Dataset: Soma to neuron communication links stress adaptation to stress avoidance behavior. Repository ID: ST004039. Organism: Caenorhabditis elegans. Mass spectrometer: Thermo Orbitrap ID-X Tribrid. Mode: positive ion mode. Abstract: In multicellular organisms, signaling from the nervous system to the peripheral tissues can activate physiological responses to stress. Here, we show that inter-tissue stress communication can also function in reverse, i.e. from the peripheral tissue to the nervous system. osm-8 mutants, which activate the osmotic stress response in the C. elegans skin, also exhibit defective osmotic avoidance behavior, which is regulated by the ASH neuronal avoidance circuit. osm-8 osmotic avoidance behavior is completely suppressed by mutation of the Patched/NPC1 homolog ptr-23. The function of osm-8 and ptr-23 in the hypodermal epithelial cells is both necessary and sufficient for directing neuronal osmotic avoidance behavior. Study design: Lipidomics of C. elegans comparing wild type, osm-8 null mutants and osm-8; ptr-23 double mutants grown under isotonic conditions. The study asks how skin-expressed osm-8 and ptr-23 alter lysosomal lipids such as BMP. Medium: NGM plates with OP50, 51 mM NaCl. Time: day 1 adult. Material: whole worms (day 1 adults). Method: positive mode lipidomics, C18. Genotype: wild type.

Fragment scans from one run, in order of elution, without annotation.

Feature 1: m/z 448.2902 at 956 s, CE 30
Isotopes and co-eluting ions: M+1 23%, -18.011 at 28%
strong (>30%): 70.684 88.112 132.241 391.347

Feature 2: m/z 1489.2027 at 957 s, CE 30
strong (>30%): 184.073
medium (5-30%): 185.077 605.552

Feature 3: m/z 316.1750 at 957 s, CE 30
strong (>30%): 60.814 111.044 168.192

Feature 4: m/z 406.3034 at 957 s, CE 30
strong (>30%): 96.482 136.464 210.536 397.299 397.800

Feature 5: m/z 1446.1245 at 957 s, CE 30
strong (>30%): 217.974 589.550 1056.743 1270.066

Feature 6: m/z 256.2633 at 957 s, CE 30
strong (>30%): 256.262
medium (5-30%): 90.982 111.044 221.119

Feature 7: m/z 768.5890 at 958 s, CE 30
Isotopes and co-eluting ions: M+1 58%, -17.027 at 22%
strong (>30%): 120.967 164.007 627.559
medium (5-30%): 85.101 605.545 725.508

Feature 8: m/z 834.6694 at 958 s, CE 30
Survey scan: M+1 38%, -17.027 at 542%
strong (>30%): 184.073
medium (5-30%): 118.067 144.065 166.975 444.497

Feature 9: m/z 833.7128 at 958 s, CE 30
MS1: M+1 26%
strong (>30%): 184.073
medium (5-30%): 175.994 185.077 605.559

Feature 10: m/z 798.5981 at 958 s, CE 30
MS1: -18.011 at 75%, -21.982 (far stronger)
strong (>30%): 86.096 146.982 184.073 613.572 614.574 615.574 738.568 739.564
medium (5-30%): 137.848 344.991 376.213 478.057 585.145 657.586

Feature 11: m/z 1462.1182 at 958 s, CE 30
strong (>30%): 184.074 359.099 381.035 605.550 606.556 861.777 920.793 1435.193

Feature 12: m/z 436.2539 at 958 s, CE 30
strong (>30%): 149.023
medium (5-30%): 56.987 65.098 71.086 167.034 242.184 397.388

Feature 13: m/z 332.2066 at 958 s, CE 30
strong (>30%): 66.243 85.064 100.326 225.243

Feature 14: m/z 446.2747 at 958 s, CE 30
strong (>30%): 88.112 95.892 327.393 412.458

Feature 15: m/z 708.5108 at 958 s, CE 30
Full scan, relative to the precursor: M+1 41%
strong (>30%): 495.267 551.328 607.389 663.452
medium (5-30%): 295.132 496.273

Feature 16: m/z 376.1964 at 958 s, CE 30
strong (>30%): 68.897 88.112 101.060 288.947

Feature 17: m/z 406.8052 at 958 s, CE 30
strong (>30%): 137.112 196.028 397.297 397.802

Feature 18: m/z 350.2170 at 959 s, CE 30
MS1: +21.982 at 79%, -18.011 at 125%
strong (>30%): 72.390 74.443 87.153 123.080 142.377

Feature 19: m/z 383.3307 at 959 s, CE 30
strong (>30%): 383.331
medium (5-30%): 170.975 220.901 247.245

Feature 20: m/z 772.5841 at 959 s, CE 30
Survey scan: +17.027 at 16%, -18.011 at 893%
strong (>30%): 184.073

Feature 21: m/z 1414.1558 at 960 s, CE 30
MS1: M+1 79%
strong (>30%): 146.982 184.074 199.853 612.568 736.562 1360.202
medium (5-30%): 686.839

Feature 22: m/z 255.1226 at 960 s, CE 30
strong (>30%): 51.067 52.902 59.058 63.907 81.936 87.957 96.128 101.971 108.073 119.100 122.059 150.096 204.152 225.119

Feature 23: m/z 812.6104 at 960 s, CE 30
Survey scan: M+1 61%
strong (>30%): 162.956 184.073
medium (5-30%): 94.921 284.842 429.448 590.016

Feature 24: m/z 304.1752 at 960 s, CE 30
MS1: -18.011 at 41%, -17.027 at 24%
strong (>30%): 51.535 52.239 53.247 53.951 62.911 98.298 189.740 297.048

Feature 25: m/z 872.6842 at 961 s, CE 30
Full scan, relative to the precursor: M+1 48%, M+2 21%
strong (>30%): 184.073
medium (5-30%): 184.093 814.623
weak (<5%): 164.960 237.898 324.145 408.883 573.614 696.490 806.284

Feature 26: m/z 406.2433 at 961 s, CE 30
strong (>30%): 88.112 225.808 293.879 349.743 403.492

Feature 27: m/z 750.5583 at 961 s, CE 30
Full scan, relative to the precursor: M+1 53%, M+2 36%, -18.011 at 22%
strong (>30%): 88.112
weak (<5%): 102.895 135.119 328.326 402.785

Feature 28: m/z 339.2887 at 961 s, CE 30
strong (>30%): 207.907

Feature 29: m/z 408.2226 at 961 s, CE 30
strong (>30%): 89.060 96.628 111.541 133.145 142.481 183.817 280.543 288.525

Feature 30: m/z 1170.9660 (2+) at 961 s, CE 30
strong (>30%): 184.072
medium (5-30%): 212.327 238.252 275.225 473.287 736.573 813.406 1077.094 1482.020

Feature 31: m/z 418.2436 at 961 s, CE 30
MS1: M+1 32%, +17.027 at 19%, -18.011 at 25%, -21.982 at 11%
strong (>30%): 59.060 88.112 99.044 144.941

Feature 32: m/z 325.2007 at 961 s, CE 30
strong (>30%): 70.107 133.110 150.771 211.328 274.016

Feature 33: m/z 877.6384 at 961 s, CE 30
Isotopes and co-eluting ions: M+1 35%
strong (>30%): 226.852 612.568 736.563 795.632
medium (5-30%): 121.046 127.060 589.884

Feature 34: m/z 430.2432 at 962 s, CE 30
strong (>30%): 59.060 71.894 88.112 286.957

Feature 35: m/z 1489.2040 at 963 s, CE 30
strong (>30%): 184.074 603.572 605.554 631.574
medium (5-30%): 1131.154

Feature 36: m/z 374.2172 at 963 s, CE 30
strong (>30%): 61.422 76.672 88.112 113.060 182.945 219.600

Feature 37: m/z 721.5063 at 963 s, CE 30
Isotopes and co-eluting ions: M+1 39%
strong (>30%): 93.530 97.305 124.247 291.013 343.952

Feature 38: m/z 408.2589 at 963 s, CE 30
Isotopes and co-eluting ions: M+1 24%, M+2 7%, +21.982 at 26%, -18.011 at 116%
strong (>30%): 55.126 88.112 97.065 107.835 376.249

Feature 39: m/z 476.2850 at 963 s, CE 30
strong (>30%): 59.858 64.445 67.714 72.282 87.309 158.258 272.453 316.976 409.161

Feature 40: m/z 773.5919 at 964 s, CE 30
strong (>30%): 184.073
weak (<5%): 632.570

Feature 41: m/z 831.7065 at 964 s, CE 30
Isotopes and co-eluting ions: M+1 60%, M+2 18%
strong (>30%): 184.073 250.253 588.574
medium (5-30%): 88.112 238.253 268.265 337.654 603.584 606.582 712.762 717.179 727.561

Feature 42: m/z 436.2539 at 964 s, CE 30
strong (>30%): 149.023
medium (5-30%): 71.086 116.860 167.034 184.234

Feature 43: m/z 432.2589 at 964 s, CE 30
strong (>30%): 88.112 119.085 151.073
medium (5-30%): 297.891

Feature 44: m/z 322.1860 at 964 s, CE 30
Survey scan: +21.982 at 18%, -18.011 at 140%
strong (>30%): 66.505 73.884 105.805 111.661 128.098 246.772

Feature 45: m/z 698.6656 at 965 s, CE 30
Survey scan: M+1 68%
strong (>30%): 74.555 87.662 132.326 161.637 165.715 625.051

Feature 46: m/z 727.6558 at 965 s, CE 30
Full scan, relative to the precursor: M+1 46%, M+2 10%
strong (>30%): 92.884 167.201 177.040 337.274 422.213 537.895

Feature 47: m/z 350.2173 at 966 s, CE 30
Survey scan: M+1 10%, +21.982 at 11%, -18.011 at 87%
strong (>30%): 66.018 149.908 251.139 316.870

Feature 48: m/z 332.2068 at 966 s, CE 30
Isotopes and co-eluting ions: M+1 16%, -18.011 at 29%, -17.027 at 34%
strong (>30%): 50.167 58.258 59.326 130.284 169.086 320.580

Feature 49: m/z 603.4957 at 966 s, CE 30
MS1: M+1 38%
strong (>30%): 69.070 81.070 83.086 97.101 111.117 603.501
medium (5-30%): 71.086 95.086 187.092 427.188

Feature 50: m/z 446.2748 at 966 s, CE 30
strong (>30%): 88.112 102.118 164.531 188.965 285.647

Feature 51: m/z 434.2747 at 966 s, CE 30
strong (>30%): 69.070 88.112 97.101 125.012 288.887

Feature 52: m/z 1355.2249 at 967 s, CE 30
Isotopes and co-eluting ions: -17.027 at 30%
strong (>30%): 173.080
medium (5-30%): 282.755 314.853 773.242

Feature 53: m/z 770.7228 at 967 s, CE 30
strong (>30%): 250.253 251.256
medium (5-30%): 102.128 238.253 239.256 252.260 268.263 269.266 578.579 589.574 590.578 591.583 592.594 608.592

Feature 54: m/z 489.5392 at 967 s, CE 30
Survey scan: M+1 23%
strong (>30%): 59.060 62.074 69.070 71.085 83.085 97.101 111.117 143.015 213.105 354.905

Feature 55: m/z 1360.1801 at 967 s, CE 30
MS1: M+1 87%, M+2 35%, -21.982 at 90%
strong (>30%): 691.584 692.588
weak (<5%): 254.899 414.700 617.010 1114.754

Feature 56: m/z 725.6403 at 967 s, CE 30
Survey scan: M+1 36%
strong (>30%): 103.952 125.235 157.381 220.900 453.869

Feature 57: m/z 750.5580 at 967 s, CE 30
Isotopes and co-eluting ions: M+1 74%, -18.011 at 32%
strong (>30%): 88.112
medium (5-30%): 184.074 250.254 359.177 548.015 597.995 604.157

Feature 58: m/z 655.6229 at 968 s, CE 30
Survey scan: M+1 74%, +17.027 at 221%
strong (>30%): 78.425 111.871 174.658 182.601 404.501 464.824 554.542

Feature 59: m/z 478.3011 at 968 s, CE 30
strong (>30%): 88.112
medium (5-30%): 68.027 80.088

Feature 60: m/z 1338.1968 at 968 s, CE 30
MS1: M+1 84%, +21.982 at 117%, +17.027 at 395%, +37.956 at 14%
strong (>30%): 173.081
medium (5-30%): 221.612 1055.432
